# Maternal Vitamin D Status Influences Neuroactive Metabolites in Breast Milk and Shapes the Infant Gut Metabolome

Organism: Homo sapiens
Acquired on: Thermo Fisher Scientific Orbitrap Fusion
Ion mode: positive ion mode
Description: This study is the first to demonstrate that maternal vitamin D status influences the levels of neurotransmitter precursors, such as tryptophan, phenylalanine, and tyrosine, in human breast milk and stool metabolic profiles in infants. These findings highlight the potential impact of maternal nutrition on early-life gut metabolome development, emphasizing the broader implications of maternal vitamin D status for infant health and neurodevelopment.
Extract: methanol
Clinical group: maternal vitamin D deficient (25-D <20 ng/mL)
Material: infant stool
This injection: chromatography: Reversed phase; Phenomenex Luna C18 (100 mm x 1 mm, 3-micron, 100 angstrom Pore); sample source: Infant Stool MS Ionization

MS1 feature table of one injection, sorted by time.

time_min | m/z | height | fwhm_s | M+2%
36.50 | 113.9637 | 1.2e6 | 4 | -
36.53 | 128.9507 | 6.4e5 | 32 | -
36.64 | 113.9637 | 1.0e6 | 3 | -
36.66 | 129.0546 | 1.6e5 | 7 | -
36.74 | 172.9563 | 2.5e5 | 76 | 35
36.76 | 113.9637 | 9.1e5 | 4 | -
36.80 | 129.0546 | 1.6e5 | 9 | -
36.85 | 129.0546 | 1.5e5 | 4 | -
36.92 | 113.9637 | 1.0e6 | 4 | -
36.92 | 201.9757 | 1.7e5 | 6 | -
36.97 | 113.9637 | 9.4e5 | 4 | -
36.97 | 199.9753 | 1.9e5 | 13 | 106
36.99 | 129.0546 | 1.6e5 | 7 | -
37.04 | 201.9757 | 2.0e5 | 6 | -
37.09 | 113.9637 | 9.8e5 | 7 | -
37.09 | 158.9613 | 1.2e6 | 75 | -
37.14 | 129.0546 | 1.6e5 | 5 | -
37.21 | 113.9637 | 1.0e6 | 6 | -
37.23 | 141.9586 | 2.8e5 | 53 | -
37.28 | 129.0546 | 1.5e5 | 6 | -
37.38 | 113.9637 | 9.9e5 | 6 | -
37.38 | 141.9586 | 2.7e5 | 19 | -
37.44 | 113.9637 | 9.3e5 | 8 | -
37.49 | 129.0546 | 1.5e5 | 11 | -
37.57 | 113.9637 | 9.2e5 | 5 | -
37.59 | 129.0546 | 1.5e5 | 4 | -
37.65 | 129.0546 | 1.5e5 | 4 | -
37.67 | 113.9637 | 8.7e5 | 7 | -
37.70 | 141.9586 | 2.4e5 | 11 | -
37.79 | 129.0546 | 1.4e5 | 5 | -
37.80 | 113.9637 | 8.3e5 | 4 | -
37.90 | 113.9637 | 8.3e5 | 6 | -
37.97 | 113.9637 | 7.6e5 | 2 | -
37.97 | 129.0546 | 1.3e5 | 4 | -
38.01 | 129.0546 | 1.4e5 | 5 | -
38.02 | 113.9637 | 8.4e5 | 3 | -
38.09 | 129.0546 | 1.4e5 | 9 | -
38.16 | 113.9637 | 8.0e5 | 3 | -
38.27 | 129.0546 | 1.4e5 | 5 | -
38.31 | 113.9637 | 7.7e5 | 7 | -
